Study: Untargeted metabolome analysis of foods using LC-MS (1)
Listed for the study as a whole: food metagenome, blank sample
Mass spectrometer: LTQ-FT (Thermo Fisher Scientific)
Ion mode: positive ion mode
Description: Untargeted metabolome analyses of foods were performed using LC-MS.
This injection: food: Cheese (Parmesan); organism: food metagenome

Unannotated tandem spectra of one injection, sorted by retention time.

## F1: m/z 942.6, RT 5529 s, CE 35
# up to 5%
881.4, 837.3, 799.4, 617.2, 573.2, 529.3, 352.7
# 5 to 25%
335.3, 291.3
# 25 to 60%
926.4
# over 60%
925.4

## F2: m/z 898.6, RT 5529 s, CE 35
# up to 5%
863.3, 485.2
# 5 to 25%
837.5, 397.3, 353.2, 334.9, 309.1, 291.2
# 25 to 60%
880.8
# over 60%
881.5

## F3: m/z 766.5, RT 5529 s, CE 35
# up to 5%
722.9, 722.3, 623.2, 564.9, 397.0, 353.3, 323.1
# 5 to 25%
748.6, 705.2, 335.2, 291.1
# over 60%
749.5

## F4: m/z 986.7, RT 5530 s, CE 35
# up to 5%
618.7, 441.3, 398.1
# 5 to 25%
927.7, 898.6, 821.5, 776.4, 707.1, 662.2, 643.3, 600.2, 405.3
# over 60%
971.7, 970.5

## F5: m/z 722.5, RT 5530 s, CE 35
# up to 5%
579.4, 290.7, 220.8
# 5 to 25%
704.0, 661.3, 573.3, 529.5, 335.0, 291.4, 261.2
# over 60%
705.4

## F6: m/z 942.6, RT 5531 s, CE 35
# up to 5%
799.4, 529.2, 485.0, 441.1, 387.2, 335.0, 309.2
# 5 to 25%
881.5, 837.6, 291.3
# over 60%
926.4, 925.4

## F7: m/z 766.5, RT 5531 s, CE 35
# up to 5%
705.4, 661.4, 335.1
# 5 to 25%
291.2
# over 60%
749.3

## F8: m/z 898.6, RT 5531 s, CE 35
# up to 5%
839.1, 646.4, 530.7, 355.1, 333.4, 297.8, 292.5
# 5 to 25%
795.3, 574.0, 429.5, 334.1, 291.3
# over 60%
883.4, 882.4

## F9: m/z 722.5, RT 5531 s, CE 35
# up to 5%
661.4, 383.1, 335.5, 334.9, 298.8, 291.4
# 5 to 25%
617.4, 586.0, 579.4, 309.0, 235.3
# over 60%
705.3

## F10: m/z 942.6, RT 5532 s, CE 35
# up to 5%
800.3, 799.4, 441.2, 343.1, 335.1, 309.1, 307.1, 292.4
# 5 to 25%
291.2
# over 60%
926.4, 925.4

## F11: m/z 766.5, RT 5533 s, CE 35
# up to 5%
705.3, 441.2
# 5 to 25%
335.0, 291.3
# over 60%
749.4

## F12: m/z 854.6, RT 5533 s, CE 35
# up to 5%
794.3, 750.4, 749.4, 711.4
# 5 to 25%
836.8, 529.1, 291.1
# 25 to 60%
838.5
# over 60%
837.4

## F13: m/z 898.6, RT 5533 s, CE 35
# up to 5%
864.5, 750.6, 441.2, 398.2, 397.1, 309.2, 291.3
# 5 to 25%
838.5, 292.4
# over 60%
883.5, 882.4

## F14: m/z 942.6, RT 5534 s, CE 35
# up to 5%
837.5, 485.2, 441.1, 353.2, 335.3
# 5 to 25%
924.7, 291.2
# over 60%
925.5

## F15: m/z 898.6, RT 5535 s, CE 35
# up to 5%
878.6, 865.0, 531.7, 530.4, 513.4, 487.3, 445.1, 352.4, 336.7
# 5 to 25%
573.3, 380.1, 335.2
# over 60%
883.5, 882.5

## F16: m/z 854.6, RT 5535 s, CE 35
# up to 5%
749.6, 705.9, 573.3, 529.3, 397.3, 335.3, 247.4
# 5 to 25%
554.8, 441.2, 398.5, 378.6, 291.3
# over 60%
838.5, 837.4

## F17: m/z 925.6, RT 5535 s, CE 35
# 5 to 25%
887.5, 879.7, 837.6, 807.6, 793.2, 621.5, 317.2
# 25 to 60%
916.6, 778.8, 551.4, 455.4, 363.7
# over 60%
731.4, 565.7

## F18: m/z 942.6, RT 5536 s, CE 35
# up to 5%
529.3, 513.3, 485.1, 397.2, 353.0, 335.3, 291.3
# over 60%
925.4

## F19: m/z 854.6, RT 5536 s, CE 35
# up to 5%
794.5, 793.2, 711.4, 441.3, 343.0, 335.2
# 5 to 25%
839.0, 836.8, 705.8, 573.4, 291.1, 247.3
# over 60%
838.3, 837.4

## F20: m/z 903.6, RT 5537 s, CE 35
# 5 to 25%
885.4, 831.7, 777.6, 683.5, 655.5, 567.5, 551.4, 523.5, 507.4, 463.4
# 25 to 60%
903.8, 818.7, 639.6
# over 60%
817.6

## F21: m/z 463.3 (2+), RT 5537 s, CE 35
# 5 to 25%
903.9, 547.4, 445.4, 429.4, 420.4, 419.2, 309.2, 294.2, 265.2, 243.0, 235.0, 221.0
# 25 to 60%
799.3
# over 60%
400.2

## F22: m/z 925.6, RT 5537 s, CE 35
# 5 to 25%
875.5
# 25 to 60%
907.9, 827.8, 792.8, 691.9, 484.9, 469.1, 387.1
# over 60%
834.4, 819.4, 794.8, 495.4, 335.1, 327.4

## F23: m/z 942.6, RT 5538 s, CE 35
# up to 5%
793.6, 485.4
# 5 to 25%
291.2
# over 60%
925.5

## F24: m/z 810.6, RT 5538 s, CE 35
# up to 5%
749.4, 667.5, 441.2, 335.2
# 5 to 25%
291.3
# over 60%
793.3

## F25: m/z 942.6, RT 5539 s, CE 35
# up to 5%
794.4, 600.1, 573.4, 336.1, 292.3
# 5 to 25%
882.4, 618.3, 485.8, 335.3
# over 60%
927.4, 926.4

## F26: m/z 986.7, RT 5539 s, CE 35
# up to 5%
925.2, 513.2, 485.3, 352.9, 334.9, 299.2
# 5 to 25%
881.4, 291.2
# 25 to 60%
970.4
# over 60%
969.4

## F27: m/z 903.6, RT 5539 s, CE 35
# up to 5%
507.5
# 5 to 25%
831.7, 777.5, 683.7, 655.6, 640.6, 639.5, 567.6, 551.6, 523.4, 419.3
# 25 to 60%
903.7, 818.6
# over 60%
817.6

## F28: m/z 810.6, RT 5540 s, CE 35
# up to 5%
667.3, 441.2, 397.1, 335.2, 291.4
# 5 to 25%
749.4, 705.2
# over 60%
793.3

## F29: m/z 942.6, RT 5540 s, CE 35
# up to 5%
689.0, 600.2, 574.4, 470.3, 291.2
# 5 to 25%
839.1, 774.4, 706.4, 647.3, 441.4, 398.6, 336.6
# over 60%
927.6, 926.5

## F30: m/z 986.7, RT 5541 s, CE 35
# up to 5%
844.4, 731.5, 662.3, 624.2, 585.9, 557.3, 335.2, 311.2
# 5 to 25%
925.5, 485.0, 441.3
# over 60%
970.6, 969.4

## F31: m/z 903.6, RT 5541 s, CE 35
# up to 5%
611.5, 507.4
# 5 to 25%
832.7, 831.5, 777.6, 683.7, 655.4, 639.5, 551.4, 479.5, 463.4
# 25 to 60%
903.6, 818.6
# over 60%
817.6

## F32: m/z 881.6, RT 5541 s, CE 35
# 5 to 25%
865.0, 863.7, 737.8, 573.2, 529.5, 511.1, 309.1, 307.1
# 25 to 60%
854.0, 837.3, 793.5, 601.3, 441.3
# over 60%
291.2

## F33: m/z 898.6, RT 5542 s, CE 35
# up to 5%
837.4, 793.4, 755.3, 573.4, 353.2, 335.1
# 5 to 25%
291.2
# 25 to 60%
882.4
# over 60%
881.4

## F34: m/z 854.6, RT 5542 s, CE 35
# up to 5%
749.6, 529.3, 485.3, 397.1, 378.6, 309.1
# 5 to 25%
513.3, 335.2, 291.3
# over 60%
837.4

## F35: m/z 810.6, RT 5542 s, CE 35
# up to 5%
749.3, 353.2, 335.1
# 5 to 25%
291.3
# over 60%
793.3

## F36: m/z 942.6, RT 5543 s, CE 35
# up to 5%
646.5, 575.4, 530.3, 514.2, 343.3, 309.0
# 5 to 25%
839.6, 837.7, 529.6, 513.1, 353.1, 291.1
# 25 to 60%
926.4
# over 60%
927.4

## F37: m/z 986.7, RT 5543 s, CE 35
# up to 5%
925.6, 581.9, 440.9, 440.1, 431.4, 425.5, 372.6, 335.1
# 5 to 25%
750.4, 644.4, 573.1, 353.2
# over 60%
970.5, 969.4

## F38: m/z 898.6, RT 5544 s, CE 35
# up to 5%
837.3, 793.3, 529.3, 441.2, 397.2, 335.1, 309.1
# 5 to 25%
291.1
# 25 to 60%
882.4
# over 60%
881.3

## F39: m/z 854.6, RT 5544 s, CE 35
# up to 5%
793.6, 749.4, 529.2, 397.0, 291.3
# 5 to 25%
335.1
# over 60%
837.3

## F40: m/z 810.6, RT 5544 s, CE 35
# up to 5%
749.4, 706.4, 705.3, 667.4, 485.5, 425.1, 343.2, 335.3
# 5 to 25%
317.3, 291.3
# over 60%
794.4, 793.4

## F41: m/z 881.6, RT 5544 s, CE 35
# 25 to 60%
834.9, 642.8, 639.3, 317.4, 309.1
# over 60%
863.6, 862.9, 837.2, 793.4, 775.3, 755.3, 732.6, 529.4, 323.3

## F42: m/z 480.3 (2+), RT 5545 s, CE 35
# up to 5%
463.1, 273.6
# 5 to 25%
471.8, 462.1, 339.4
# 25 to 60%
816.4
# over 60%
408.8

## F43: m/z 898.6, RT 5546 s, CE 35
# up to 5%
837.4, 529.3, 397.2, 309.1
# 5 to 25%
335.1, 291.2
# 25 to 60%
882.5
# over 60%
881.4

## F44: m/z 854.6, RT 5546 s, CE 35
# up to 5%
793.3, 441.2, 309.2, 291.2
# 5 to 25%
529.1
# over 60%
837.3

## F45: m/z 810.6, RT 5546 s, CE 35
# up to 5%
749.4, 706.1, 617.5, 309.1, 265.1
# 5 to 25%
291.3
# 25 to 60%
794.5
# over 60%
793.4

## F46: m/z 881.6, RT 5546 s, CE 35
# 5 to 25%
863.8, 705.2, 399.3, 379.0
# 25 to 60%
793.3, 750.3, 749.4, 689.5, 617.2, 397.3, 335.2
# over 60%
837.6, 353.2, 291.2

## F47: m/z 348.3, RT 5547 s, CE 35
# 5 to 25%
302.0, 119.9
# 25 to 60%
330.1
# over 60%
166.0

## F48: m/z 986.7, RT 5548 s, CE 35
# up to 5%
970.1, 930.2, 749.3, 705.1, 408.2, 335.2
# 5 to 25%
311.4, 291.4
# over 60%
969.4

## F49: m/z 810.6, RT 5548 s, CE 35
# up to 5%
750.5, 749.2, 529.3, 397.2
# 5 to 25%
335.0, 291.2
# 25 to 60%
794.5
# over 60%
793.3

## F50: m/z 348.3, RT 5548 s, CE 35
# 5 to 25%
330.2, 302.1, 120.0
# over 60%
166.1

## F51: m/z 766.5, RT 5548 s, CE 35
# up to 5%
706.7, 379.0, 335.2, 291.2
# over 60%
750.3, 749.3

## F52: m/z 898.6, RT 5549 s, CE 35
# up to 5%
755.3, 397.1, 335.1
# 5 to 25%
291.3
# over 60%
881.3

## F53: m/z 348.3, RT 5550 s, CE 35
# 5 to 25%
330.1, 302.2, 120.0
# over 60%
166.1

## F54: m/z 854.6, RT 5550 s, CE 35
# up to 5%
837.7, 618.5, 530.4, 353.2, 292.1, 291.2
# 5 to 25%
794.5, 712.3, 335.3
# 25 to 60%
839.4
# over 60%
838.4

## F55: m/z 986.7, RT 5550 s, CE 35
# up to 5%
939.9, 485.4, 441.4, 361.6, 309.1
# 5 to 25%
914.3, 881.6, 863.6, 617.1, 555.3, 529.5, 353.1, 317.2
# over 60%
969.4

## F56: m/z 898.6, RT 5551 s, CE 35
# up to 5%
837.4, 793.4, 335.1
# 5 to 25%
291.2
# over 60%
881.4

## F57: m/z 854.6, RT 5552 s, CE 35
# up to 5%
820.8, 618.1, 469.3, 441.9, 397.5, 353.2, 335.2, 292.2
# 5 to 25%
794.4, 367.4, 291.2, 265.0
# over 60%
839.3, 838.3

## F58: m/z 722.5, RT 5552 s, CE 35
# up to 5%
335.2, 309.3, 291.3
# 5 to 25%
579.2
# over 60%
705.3

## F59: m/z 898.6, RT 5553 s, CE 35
# up to 5%
837.3, 529.2, 441.3, 335.1
# 5 to 25%
397.2, 291.2
# over 60%
881.4

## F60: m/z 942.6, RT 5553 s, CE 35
# up to 5%
882.3, 881.3, 705.2, 602.4, 557.2, 529.2, 353.1, 309.2, 292.1
# 5 to 25%
838.4, 291.1
# over 60%
926.4, 925.4
